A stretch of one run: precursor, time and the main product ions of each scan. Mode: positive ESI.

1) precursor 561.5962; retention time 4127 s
strong (>30%): 534.7789 543.6994
medium (5-30%): 123.0613 137.1171 151.0707 165.1360 193.1986 207.2032 253.2182 351.4077 393.4453 421.5156 463.5261 505.5709 544.6696
weak (<5%): 139.1271 141.0004 225.2007 239.2283 249.2751 292.3666 525.6769

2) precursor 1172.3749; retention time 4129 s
strong (>30%): 251.1155 356.2112 370.2301 429.1653 570.5735 1155.5050
medium (5-30%): 282.0577 325.0678 355.1490 369.2729 415.1743 534.5103 538.8748 546.5447 567.4474 623.8114 919.6942 920.9752 1113.1996 1115.0872 1127.5477 1156.3572

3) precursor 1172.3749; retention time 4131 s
strong (>30%): 251.1654 281.1298 341.0075 369.3678 429.2197 502.9399 532.6387 533.4756 567.6085 574.6650 575.4886 622.8062 623.6302 634.8600 838.0489 838.9747 919.7305 1075.2775 1112.0850 1154.3765 1160.4089
medium (5-30%): 1010.8736

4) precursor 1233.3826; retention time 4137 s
strong (>30%): 311.1362 313.3399 355.1427 356.1310 429.2390 538.7141 599.5033 600.6406 625.2429 681.4459 917.9392 979.1343 1052.3014 1053.5043 1119.4957 1174.5208 1176.2131 1216.4224
medium (5-30%): 683.4709 696.8291 982.0358 1190.2921

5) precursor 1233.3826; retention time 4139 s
strong (>30%): 281.0586 311.1736 312.1644 325.0788 355.2009 356.2569 386.2163 460.2945 597.8117 606.6838 607.5877 608.5186 623.7753 650.7263 681.2352 710.0233 978.4615 1052.6978 1174.3441 1176.2917 1215.3313 1216.2347

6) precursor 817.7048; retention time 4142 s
strong (>30%): 184.0237
medium (5-30%): 184.9891 186.0048 799.8292
weak (<5%): 550.5987 798.9061

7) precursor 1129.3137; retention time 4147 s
strong (>30%): 149.0447 221.0843 225.0430 239.0949 281.0510 285.0096 299.0616 341.0174 355.0700 356.0703 357.0681 359.0285
medium (5-30%): 207.0326 222.0845 282.0522 283.0488 300.0620 342.0181 343.0165 360.0289 361.0262 415.0374

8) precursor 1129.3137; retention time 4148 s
strong (>30%): 149.0448 221.0844 225.0431 239.0951 281.0510 285.0096 299.0619 341.0176 355.0701 356.0706 359.0285 415.0369
medium (5-30%): 222.0850 266.9991 282.0521 300.0620 342.0182 344.9765 360.0289 400.9843 416.0376 429.0886

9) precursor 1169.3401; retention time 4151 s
strong (>30%): 532.5170 1152.4553
medium (5-30%): 518.4685 519.5834 535.6150 546.5190 559.4261 562.5809 568.5901 588.1912 596.7145 717.7483 748.8391 887.2159 898.0412 900.0294 1015.1050 1022.4011 1110.4790 1131.4624 1135.5125 1153.2476

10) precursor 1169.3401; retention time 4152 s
strong (>30%): 546.5110 995.2259 1109.3066 1151.1892 1152.0712 1155.1359
medium (5-30%): 532.5676 547.6150 562.4724 563.5245 566.6116 567.6212 702.9643 801.7168 884.7636 968.2886 1011.3917 1048.3090 1081.3094 1106.2834 1108.2892 1111.1733

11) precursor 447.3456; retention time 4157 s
strong (>30%): 141.0418 289.0959 307.1860
medium (5-30%): 85.0414 99.0449 148.9810 431.2000
weak (<5%): 429.3416

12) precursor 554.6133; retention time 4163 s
strong (>30%): 297.2486 536.4275
medium (5-30%): 298.3343 535.5880
weak (<5%): 302.2226

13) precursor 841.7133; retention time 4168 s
strong (>30%): 183.9625 823.7767
medium (5-30%): 781.7748 782.7813 783.7216
weak (<5%): 824.7866

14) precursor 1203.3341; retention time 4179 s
strong (>30%): 281.0602 341.0333 355.1494 429.0824 430.1641 431.1516 503.1856
medium (5-30%): 265.0648 282.0561 299.0652 325.0871 326.9969 342.1409 343.0661 356.1282 357.0842 415.0970 504.2594 505.1763 651.8505 652.8323 1187.4370

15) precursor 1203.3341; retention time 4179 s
strong (>30%): 281.0339 341.0785 355.1219 356.1027 429.1797 430.1913 503.1338
medium (5-30%): 265.1716 266.9729 282.1057 299.0777 300.0651 325.0982 327.0087 342.1380 359.0028 415.2287 504.1616 650.8453 651.8071 1186.4227
weak (<5%): 1185.1791

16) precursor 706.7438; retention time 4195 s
strong (>30%): 184.0733 706.7471
medium (5-30%): 632.7085
weak (<5%): 95.0850 109.1011 123.1167 124.9995 185.0773 575.5898 688.7354

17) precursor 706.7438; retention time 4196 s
strong (>30%): 671.8158 689.7969
medium (5-30%): 183.9826 653.7670 688.8393
weak (<5%): 167.0523 575.7025 632.8132 670.9268

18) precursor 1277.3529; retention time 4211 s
strong (>30%): 355.1194 356.1029 429.1603 430.2129 431.1617 503.1840
medium (5-30%): 267.0354 281.0442 282.0469 283.1838 325.0595 325.9853 327.0838 341.0356 342.0682 343.0583 357.0691 415.1618 504.1746 505.1803 1260.3035 1261.3917

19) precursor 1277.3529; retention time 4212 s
strong (>30%): 281.0662 341.0667 355.1165 356.1559 429.1552 430.1744 503.2050
medium (5-30%): 267.0537 282.1001 299.0069 325.0499 326.0819 327.0807 342.1219 359.0809 369.2238 415.1040 504.2258 1260.4768 1277.3416
weak (<5%): 360.2064 577.2530

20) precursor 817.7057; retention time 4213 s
strong (>30%): 184.0569
medium (5-30%): 185.0224 186.0394 799.8845
weak (<5%): 799.0501

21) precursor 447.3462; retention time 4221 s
strong (>30%): 141.0715 289.1334 307.2294
medium (5-30%): 85.0782 99.0733 148.9560 431.0673
weak (<5%): 287.8782

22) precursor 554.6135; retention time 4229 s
strong (>30%): 297.5891 535.9119
medium (5-30%): 296.6073

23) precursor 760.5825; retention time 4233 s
strong (>30%): 184.0164
medium (5-30%): 741.9308 742.9302 743.8806
weak (<5%): 703.8973 725.9232

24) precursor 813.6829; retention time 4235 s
strong (>30%): 184.0184 795.8962
medium (5-30%): 753.7653 754.7601 755.9379 795.0812
weak (<5%): 557.5649 571.5833

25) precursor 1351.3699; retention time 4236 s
strong (>30%): 149.0450 221.0845 225.0431 239.0951 266.9993 281.0511 285.0095 299.0619 341.0175 355.0700 359.0287
medium (5-30%): 167.0551 207.0327 222.0842 283.0484 300.0617 344.9748 356.0708 361.0274 400.9862 415.0348 416.0347

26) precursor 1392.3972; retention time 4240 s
strong (>30%): 841.8715 1330.5063 1361.4493 1375.5023
medium (5-30%): 633.8849 767.9525 771.1469 782.7429 784.8854 786.9159 789.6542 810.0413 1033.2280 1140.9193 1171.4705 1210.3463 1263.4894 1308.8541 1322.3115 1331.6547 1333.5605 1356.3037

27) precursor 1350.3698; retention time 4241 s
strong (>30%): 341.0155 355.0804 429.0976 503.2054
medium (5-30%): 281.0255 324.9966 327.0133 359.0237 369.1540 415.0172 1332.3542
weak (<5%): 295.0000 345.0322 502.5751 577.1900 697.5110 725.6555 799.0275 1290.0940 1317.5375 1333.4896

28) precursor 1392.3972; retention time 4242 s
strong (>30%): 1332.6582 1374.4454 1375.3877
medium (5-30%): 644.8551 737.7891 748.7756 763.9073 767.7815 769.9395 783.9459 787.8196 873.0903 1085.3245 1108.3700 1232.4829 1276.5179 1304.6510 1318.5111 1330.5323 1334.6161 1336.8176 1348.5083

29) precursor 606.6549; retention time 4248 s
strong (>30%): 300.3369 356.4391 588.6667 589.7068
medium (5-30%): 298.3309

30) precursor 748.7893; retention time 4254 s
strong (>30%): 184.0109 713.8517
medium (5-30%): 695.8423 730.9847 731.8554
weak (<5%): 364.3221 385.4027 607.7560 674.8453

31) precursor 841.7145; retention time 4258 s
strong (>30%): 183.9697 823.8152
medium (5-30%): 559.5663 585.5717 599.6323 781.8547 782.7590
weak (<5%): 571.5612 587.5817 783.7827 785.8246 805.9967

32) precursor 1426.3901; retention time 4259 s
strong (>30%): 341.0121 355.0984 356.1020 429.1165 430.2178 503.1371
medium (5-30%): 325.0624 326.9394 342.0405 343.1088 357.0928 359.0206 369.0966 415.1390 416.1570 431.1544 504.1695 505.2227 1393.3202 1408.5430
weak (<5%): 326.1053 345.0440

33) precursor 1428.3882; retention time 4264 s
strong (>30%): 341.0322 355.1028 356.0503 357.0004 429.0796 430.1100 431.1414 505.2125
medium (5-30%): 324.9099 325.9923 326.9609 342.0610 343.0624 359.1116 432.1195 433.0758 503.1669 504.1287 506.2389 577.7902 851.4913 1411.2257

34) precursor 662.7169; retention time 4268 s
strong (>30%): 340.4114
medium (5-30%): 284.3335 644.8265 645.8139
weak (<5%): 341.3537 607.6561

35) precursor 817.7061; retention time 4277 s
strong (>30%): 184.0081
medium (5-30%): 185.0271 186.0245 799.8753
weak (<5%): 581.7874 799.0875

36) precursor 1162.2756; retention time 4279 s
strong (>30%): 580.6395 581.6428 582.6455
medium (5-30%): 583.6482
weak (<5%): 563.6323

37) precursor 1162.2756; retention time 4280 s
strong (>30%): 581.1523 581.8418 582.5768
weak (<5%): 583.6134

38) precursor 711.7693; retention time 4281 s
strong (>30%): 580.6390 581.6428
medium (5-30%): 132.1384

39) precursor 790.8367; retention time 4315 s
strong (>30%): 755.9227
medium (5-30%): 184.0000 605.7646 738.0065 772.9925 773.9202
weak (<5%): 649.7479 717.0291 747.6185

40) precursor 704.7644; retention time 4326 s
strong (>30%): 184.0733 340.3571 704.7649
medium (5-30%): 185.0769 284.2944 326.3424
weak (<5%): 95.0848 97.1013 109.1009 123.1164 124.9997 368.3887 686.7382 687.7377

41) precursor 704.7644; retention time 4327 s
strong (>30%): 686.8283 687.8730
medium (5-30%): 184.0624 284.3047 579.6002 644.8512 668.7972 669.9681
weak (<5%): 185.0940 408.7290 536.7237 562.6395 590.0043 645.8804 646.7899 674.8707 688.6102

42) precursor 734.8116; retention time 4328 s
strong (>30%): 184.0733 734.8113
medium (5-30%): 124.9997 646.7214 650.7202
weak (<5%): 97.1008 111.1166 300.3259 422.4684 478.5342 506.5648 536.6117 716.8047

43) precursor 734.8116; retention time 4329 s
strong (>30%): 717.7045
medium (5-30%): 183.9836 536.7081 716.3229
weak (<5%): 183.1548

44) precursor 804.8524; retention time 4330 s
strong (>30%): 184.0734
medium (5-30%): 185.0771 186.0780 435.1461 436.1486 437.1445 680.6312
weak (<5%): 95.0849 111.1172 123.1160 146.9820 157.8978 210.1303 296.3262 298.7401 356.3871 621.4756 675.4780 683.3840 784.9101 786.8339 802.0042

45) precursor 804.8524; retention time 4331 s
strong (>30%): 769.9005 787.0339 787.8820
medium (5-30%): 184.0107 409.3596 437.3744 680.6962 746.7543 786.1985
weak (<5%): 311.3799 325.3515 381.3613 451.3051 493.5295 521.5708 549.6590 605.7224 681.7571 691.9607 748.8624 752.0074 788.6454

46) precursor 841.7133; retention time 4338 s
strong (>30%): 183.9992 823.8123
medium (5-30%): 781.8605 782.8294
weak (<5%): 785.8813 805.9372

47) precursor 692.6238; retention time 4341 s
strong (>30%): 184.0741 300.3288 338.3802 354.3742 356.3897
medium (5-30%): 97.1009 135.0533 164.8285 198.1286 223.7393 275.3301 384.4209 558.1518 577.7266

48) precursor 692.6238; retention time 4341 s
strong (>30%): 370.3848 674.6671 675.8107
medium (5-30%): 356.4205 371.3857
weak (<5%): 352.3570 354.4004 580.8281 632.6821 633.5482 646.9172 656.6180 657.6676

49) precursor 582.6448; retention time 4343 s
strong (>30%): 297.3349 325.3661 563.6325 582.6459
medium (5-30%): 268.3002 269.3037 296.3315 324.3630 352.3943 353.3976 564.6366
weak (<5%): 270.3072 272.2952 298.3382 300.3263 301.3295 311.3505 326.3697 328.3575 329.3606 354.4009 357.3921

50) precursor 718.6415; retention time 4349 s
strong (>30%): 340.3574
medium (5-30%): 184.0734

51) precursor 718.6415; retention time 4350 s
strong (>30%): 340.4045 370.4141
medium (5-30%): 369.4482 371.4237 577.7401 701.7582
weak (<5%): 184.0901 700.8713

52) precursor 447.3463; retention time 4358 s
strong (>30%): 141.0247 289.0971 307.1847
medium (5-30%): 85.0403 99.0522 148.9439
weak (<5%): 429.3531 431.1852

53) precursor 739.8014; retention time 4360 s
strong (>30%): 608.6705 609.6735
medium (5-30%): 132.1384

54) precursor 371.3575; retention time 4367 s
strong (>30%): 371.3582
weak (<5%): 109.1011 135.1175 136.1201 147.1174 148.1198 149.1315 150.1360 161.1328 162.1357 176.1519 202.1667 206.1981 216.1820 244.2145 245.2155 258.2323 260.2453 261.2509 286.2668 352.3931 353.3950

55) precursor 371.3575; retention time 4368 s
strong (>30%): 135.0741 136.0495 149.0592 161.1052 162.0990 190.1816 204.2251 205.1885 216.1626 234.1972 235.1901 243.2032 244.2179 245.2031 258.2316 259.2216 260.2619 261.2423 274.2802 288.2942 289.2692
medium (5-30%): 230.1994

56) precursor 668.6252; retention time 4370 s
strong (>30%): 369.3597 370.3899 371.4088 650.8672
medium (5-30%): 283.3343 301.2713 311.3561 608.3563 610.5650 651.6693 652.4674
weak (<5%): 244.3065 418.5027 521.5829 545.6770 550.6210 556.5974 563.6686 594.5250 605.6520 623.4911 632.9704

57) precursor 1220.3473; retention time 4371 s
strong (>30%): 609.9005 610.8465 611.8023
medium (5-30%): 608.8533 612.7829

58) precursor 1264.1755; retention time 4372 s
strong (>30%): 652.8603 653.7024 1204.2971 1220.6926 1245.6779 1246.3617
medium (5-30%): 433.4133 638.6813 680.7802 681.8575 933.9299 994.1318 1008.2211 1008.9557 1009.8145 1118.2727 1148.0258 1162.5079 1176.4279 1202.3022 1228.3561 1234.0651

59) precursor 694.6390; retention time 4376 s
strong (>30%): 369.4249 370.4079 371.4050 677.8232
medium (5-30%): 327.3156 356.4230 676.6566
weak (<5%): 274.3029 357.4325 457.4268 596.7770 597.9011 634.5614 635.5682 636.6830 647.1584 651.0065 658.6913 659.6725 686.3066

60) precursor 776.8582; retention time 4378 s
strong (>30%): 759.8702
medium (5-30%): 392.3177 759.0176
weak (<5%): 181.1112 183.1388 183.9632 195.1400 197.1142 370.4185 385.3294 652.8256 758.1021

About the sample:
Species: Homo sapiens
Mass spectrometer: LTQ Orbitrap Velos
Preparation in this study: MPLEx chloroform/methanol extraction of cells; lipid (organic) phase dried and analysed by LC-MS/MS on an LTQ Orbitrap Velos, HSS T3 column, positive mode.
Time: 0 h
Method: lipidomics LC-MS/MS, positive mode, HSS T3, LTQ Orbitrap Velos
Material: primary lung fibroblasts
Treatment: icMERS-CoV infection
Study: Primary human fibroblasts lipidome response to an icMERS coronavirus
